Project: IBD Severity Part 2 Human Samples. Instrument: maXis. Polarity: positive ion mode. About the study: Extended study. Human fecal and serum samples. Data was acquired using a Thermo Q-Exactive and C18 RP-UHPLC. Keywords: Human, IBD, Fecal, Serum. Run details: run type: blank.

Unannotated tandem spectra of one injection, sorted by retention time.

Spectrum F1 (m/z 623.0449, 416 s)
intense (>25%) at m/z 477.988	540.006	558.017.
moderate (5-25%) at m/z 287.953	289.943	331.959	351.958	393.970	413.979	415.971	455.987	457.986	475.995	541.013.

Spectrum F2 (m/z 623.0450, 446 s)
intense (>25%) at m/z 477.990	540.006	558.017.
moderate (5-25%) at m/z 331.952	351.961	393.972	413.980	415.970	455.989	457.989	475.996	541.010.
faint (<5%) at m/z 289.940	478.988.

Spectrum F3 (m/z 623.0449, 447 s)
intense (>25%) at m/z 477.989	540.007	558.017.
moderate (5-25%) at m/z 331.954	336.957	393.973	413.977	415.974	455.985	457.979	475.994	541.013.
faint (<5%) at m/z 351.956	477.004.

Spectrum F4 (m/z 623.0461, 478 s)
intense (>25%) at m/z 477.990	540.006	558.016.
moderate (5-25%) at m/z 289.942	331.957	351.960	393.970	413.979	415.971	455.989	457.982	475.994	478.979	541.009.

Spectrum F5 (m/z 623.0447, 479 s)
intense (>25%) at m/z 477.989	540.005	558.016.
moderate (5-25%) at m/z 289.942	331.954	351.960	393.974	413.983	415.966	455.989	457.984	475.994	541.002.
faint (<5%) at m/z 353.955.

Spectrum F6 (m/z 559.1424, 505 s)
intense (>25%) at m/z 121.013.

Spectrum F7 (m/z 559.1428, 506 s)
intense (>25%) at m/z 151.040	158.965	184.892	223.061	226.048	226.068	287.007	300.059	301.062	302.061	357.071	358.061.

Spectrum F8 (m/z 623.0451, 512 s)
intense (>25%) at m/z 475.993	477.990	540.006	558.018.
moderate (5-25%) at m/z 289.945	331.954	393.970	413.978	415.977	455.990	541.003.
faint (<5%) at m/z 371.964	457.975	602.020.

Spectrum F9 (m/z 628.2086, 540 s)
intense (>25%) at m/z 223.063	285.008	299.063	355.069	356.069.
moderate (5-25%) at m/z 73.046	224.066	267.000	281.049	300.061	359.029	371.101	372.102	373.096.

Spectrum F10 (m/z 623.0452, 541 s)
intense (>25%) at m/z 477.991	540.006	558.016.
moderate (5-25%) at m/z 299.057	351.962	355.072	393.970	413.978	415.974	455.987	475.994	494.011	541.013.
faint (<5%) at m/z 291.934.

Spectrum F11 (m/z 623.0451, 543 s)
intense (>25%) at m/z 393.971	477.989	540.007	558.017.
moderate (5-25%) at m/z 125.991	184.888	351.959	413.983	415.970	455.984	457.988	475.992	478.989	541.008.

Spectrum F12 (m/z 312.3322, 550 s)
intense (>25%) at m/z 88.076	97.065	100.114	102.091.
moderate (5-25%) at m/z 92.060	108.089	144.145	186.184.

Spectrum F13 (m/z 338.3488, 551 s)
intense (>25%) at m/z 67.055	69.070	79.054	81.070	83.086	93.069	95.085	97.101	100.075	107.084	109.103	114.090	121.101	135.118.

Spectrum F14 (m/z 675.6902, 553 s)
intense (>25%) at m/z 321.316	338.342	339.345.
moderate (5-25%) at m/z 303.305	322.318.
faint (<5%) at m/z 83.086	95.086	97.101	109.100	111.116	135.117	184.170	304.306	340.347.

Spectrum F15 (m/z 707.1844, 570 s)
intense (>25%) at m/z 46.044	132.986	184.889	221.075	226.951	284.816	299.060	341.011	351.141	358.068	359.028	360.031	371.098	390.973.

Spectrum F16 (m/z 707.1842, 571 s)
intense (>25%) at m/z 223.064	225.055	285.007	300.063	343.009	355.066	356.069	357.072	358.067	359.022	360.318	361.035	373.100	430.081.

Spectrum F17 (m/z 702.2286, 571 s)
intense (>25%) at m/z 223.060	299.062	355.070	356.072	359.028	371.099	429.083.
moderate (5-25%) at m/z 266.997	285.008	297.086	300.064	341.017	373.098	431.084.

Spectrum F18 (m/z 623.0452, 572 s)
intense (>25%) at m/z 477.990	540.006	558.017.
moderate (5-25%) at m/z 289.942	311.946	351.960	393.969	411.978	413.978	415.975	455.991	475.991	541.012.

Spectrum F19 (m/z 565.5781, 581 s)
intense (>25%) at m/z 282.282	310.312.
moderate (5-25%) at m/z 281.296	283.284	299.304	309.326	311.318	327.338	342.775.
faint (<5%) at m/z 144.023	300.308.

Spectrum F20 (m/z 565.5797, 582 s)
intense (>25%) at m/z 282.279	310.311	327.335.
moderate (5-25%) at m/z 80.946	281.295	283.282	284.813	299.305	309.329	311.312	328.340.
faint (<5%) at m/z 449.191	563.133.

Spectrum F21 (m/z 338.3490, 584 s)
intense (>25%) at m/z 69.070	81.069	83.086	93.071	95.085	97.065	97.102	100.076	107.085	109.101	111.081	114.091	121.101	135.117.

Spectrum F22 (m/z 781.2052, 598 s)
intense (>25%) at m/z 223.063	224.063	297.081	301.061	355.072	356.076	357.068	358.068	359.030	360.031	371.106	372.097	373.102	432.089.

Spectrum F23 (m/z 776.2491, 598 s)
intense (>25%) at m/z 297.080	299.063	355.071	357.070	359.028	371.101	429.091.
moderate (5-25%) at m/z 223.064	281.053	285.011	341.013	356.069	372.100	446.122.

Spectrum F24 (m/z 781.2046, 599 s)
intense (>25%) at m/z 73.048	223.063	299.065	300.061	301.060	355.071	356.068	357.069	359.029	360.028	371.102	372.102	373.102	431.087.

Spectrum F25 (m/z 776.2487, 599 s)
intense (>25%) at m/z 223.065	299.062	355.070	356.071	359.029	371.098	429.092.
moderate (5-25%) at m/z 149.045	281.054	297.081	357.068	360.028	372.100	373.098.

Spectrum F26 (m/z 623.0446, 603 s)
intense (>25%) at m/z 393.973	455.988	475.995	477.991	540.006	558.016.
moderate (5-25%) at m/z 287.946	290.927	331.953	351.960	413.975	415.974	457.984	541.003.

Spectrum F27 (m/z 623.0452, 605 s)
intense (>25%) at m/z 393.970	477.987	540.007	558.017.
moderate (5-25%) at m/z 125.991	331.953	351.957	353.958	395.962	413.977	415.973	455.990	475.995	541.007.

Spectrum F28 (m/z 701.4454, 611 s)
intense (>25%) at m/z 123.044	223.064	225.043	267.114	285.014	355.070	356.069	429.086	544.324	698.482.

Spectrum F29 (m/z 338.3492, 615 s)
intense (>25%) at m/z 69.070	81.069	83.086	86.060	93.071	95.086	97.064	97.102	100.076	107.086	109.101	111.117	121.101	135.117.

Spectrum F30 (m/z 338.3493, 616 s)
intense (>25%) at m/z 69.070	71.087	79.054	81.070	83.085	93.070	95.085	97.101	100.075	107.085	109.102	114.090	121.101	135.117.

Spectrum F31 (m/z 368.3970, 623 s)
intense (>25%) at m/z 69.070	80.946	88.075	102.092	111.079	121.099	184.891	187.008	214.215	283.027	285.009.

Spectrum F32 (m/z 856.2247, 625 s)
intense (>25%) at m/z 223.062	355.070	356.073	357.067	360.029	371.099	372.097	373.100	429.089	430.088	446.121	447.119.
moderate (5-25%) at m/z 431.086	445.120.

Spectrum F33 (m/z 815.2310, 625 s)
intense (>25%) at m/z 299.065	355.073.
moderate (5-25%) at m/z 149.044	167.055	223.078	225.042	239.096	281.055	356.072	357.068	359.031	360.035	415.037	417.044.

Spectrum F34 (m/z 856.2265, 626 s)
intense (>25%) at m/z 299.065	301.059	355.070	356.069	357.068	371.100	372.103	373.101	374.099	430.090	447.118.
moderate (5-25%) at m/z 361.024	429.093	446.131.

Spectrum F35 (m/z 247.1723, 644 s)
intense (>25%) at m/z 124.087.
moderate (5-25%) at m/z 76.933	80.948	107.061	117.961	118.967	148.088	154.060	222.871.

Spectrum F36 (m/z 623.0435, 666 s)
intense (>25%) at m/z 393.971	477.991	540.006.
moderate (5-25%) at m/z 236.129	246.917	298.850	330.188	331.954	377.161	415.975	455.988	475.994	558.011	621.370.

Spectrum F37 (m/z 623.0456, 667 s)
intense (>25%) at m/z 80.948	455.985	477.990	540.010	558.017.
moderate (5-25%) at m/z 123.043	216.920	353.949	393.974	413.971	415.971	475.981	476.009	541.006.

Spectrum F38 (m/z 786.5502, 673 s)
intense (>25%) at m/z 122.097	124.087	607.395.
moderate (5-25%) at m/z 132.986	311.143	383.206	495.266	497.289	551.325	552.317	608.388	609.388	663.457	664.459.

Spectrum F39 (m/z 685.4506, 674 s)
intense (>25%) at m/z 685.436.

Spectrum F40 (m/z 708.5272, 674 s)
intense (>25%) at m/z 495.264	551.329	607.392	608.397	663.454	664.457.
moderate (5-25%) at m/z 291.158	496.270	552.332	553.342	609.395	665.471.
faint (<5%) at m/z 80.947	551.250.

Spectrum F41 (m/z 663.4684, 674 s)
intense (>25%) at m/z 495.268	496.272	551.328	552.330	607.388.
moderate (5-25%) at m/z 80.948	216.921	226.954	439.202	497.276	608.393	609.392.
faint (<5%) at m/z 237.111	440.206.

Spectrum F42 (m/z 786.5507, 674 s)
intense (>25%) at m/z 124.087	607.390.
moderate (5-25%) at m/z 122.096	125.090	495.260	551.327	552.334	608.392	609.393	663.454	664.464.
faint (<5%) at m/z 123.090	665.455	784.658.

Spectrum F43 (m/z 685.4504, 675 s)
intense (>25%) at m/z 685.436.

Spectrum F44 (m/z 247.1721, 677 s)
intense (>25%) at m/z 124.086.
moderate (5-25%) at m/z 83.060	107.061	125.093	148.088	165.113.

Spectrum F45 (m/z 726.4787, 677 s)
intense (>25%) at m/z 685.436	686.439.
moderate (5-25%) at m/z 687.440.

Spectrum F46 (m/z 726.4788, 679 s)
intense (>25%) at m/z 685.436	686.440.
moderate (5-25%) at m/z 687.442.
faint (<5%) at m/z 688.449.

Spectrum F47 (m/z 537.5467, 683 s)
intense (>25%) at m/z 282.278.
moderate (5-25%) at m/z 115.963	216.923	281.295	283.283	293.145	299.305.
faint (<5%) at m/z 90.976	158.962	169.045	209.077	238.109	444.809	535.266.

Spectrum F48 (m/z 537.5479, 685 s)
intense (>25%) at m/z 282.278.
moderate (5-25%) at m/z 281.297	283.281	299.303.
faint (<5%) at m/z 80.953	90.976	177.013	184.977	218.921	235.130	256.275	345.234	381.185	489.798.

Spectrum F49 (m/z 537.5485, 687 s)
intense (>25%) at m/z 282.280.
moderate (5-25%) at m/z 90.977	281.297	283.284	299.305	300.308	336.804	535.298.
faint (<5%) at m/z 80.948	132.990	156.987	263.125	267.116	284.287.

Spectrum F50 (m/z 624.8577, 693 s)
intense (>25%) at m/z 622.029.
moderate (5-25%) at m/z 226.951	623.033.
faint (<5%) at m/z 216.926	218.919	315.190	352.893	360.114	397.094	420.884	623.311.

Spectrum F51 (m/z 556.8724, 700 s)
intense (>25%) at m/z 82.946	132.988	158.962	218.921	226.952	432.997	497.283.
moderate (5-25%) at m/z 90.978	153.053	253.106	284.959	291.163	301.184	555.274.

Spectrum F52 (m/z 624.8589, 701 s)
intense (>25%) at m/z 622.027.
moderate (5-25%) at m/z 226.951	623.033.
faint (<5%) at m/z 158.966	216.919	265.105	352.889	622.408.

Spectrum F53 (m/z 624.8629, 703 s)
intense (>25%) at m/z 622.029.
moderate (5-25%) at m/z 226.951	623.033.
faint (<5%) at m/z 216.923	539.997	623.288.

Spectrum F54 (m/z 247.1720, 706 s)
intense (>25%) at m/z 124.087.
moderate (5-25%) at m/z 107.061	125.095	148.086.
faint (<5%) at m/z 83.062	135.969.

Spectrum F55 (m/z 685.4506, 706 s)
intense (>25%) at m/z 132.990	148.980	158.966	197.042	216.927	226.952	239.093	493.240	533.348	683.432	683.632.

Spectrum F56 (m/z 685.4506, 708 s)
intense (>25%) at m/z 159.040	195.095	216.925	226.951	279.131	308.958	347.188	366.157	389.225	683.633.

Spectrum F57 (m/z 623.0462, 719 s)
intense (>25%) at m/z 90.976	158.963	216.923	393.967	477.996	540.003	541.010	558.008.
moderate (5-25%) at m/z 132.989	156.986	226.954	413.962	455.987	476.006.

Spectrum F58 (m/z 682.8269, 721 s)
intense (>25%) at m/z 158.964	216.926	226.953	253.124	352.900	362.934	410.862.
moderate (5-25%) at m/z 286.955.

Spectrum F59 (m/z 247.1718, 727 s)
intense (>25%) at m/z 124.087.
moderate (5-25%) at m/z 83.060	107.060	125.090	148.088.
faint (<5%) at m/z 66.034	149.090	165.114.

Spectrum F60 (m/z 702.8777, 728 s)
intense (>25%) at m/z 226.952	362.926.
moderate (5-25%) at m/z 90.976	158.964	294.940	430.912.
faint (<5%) at m/z 227.955	363.931.
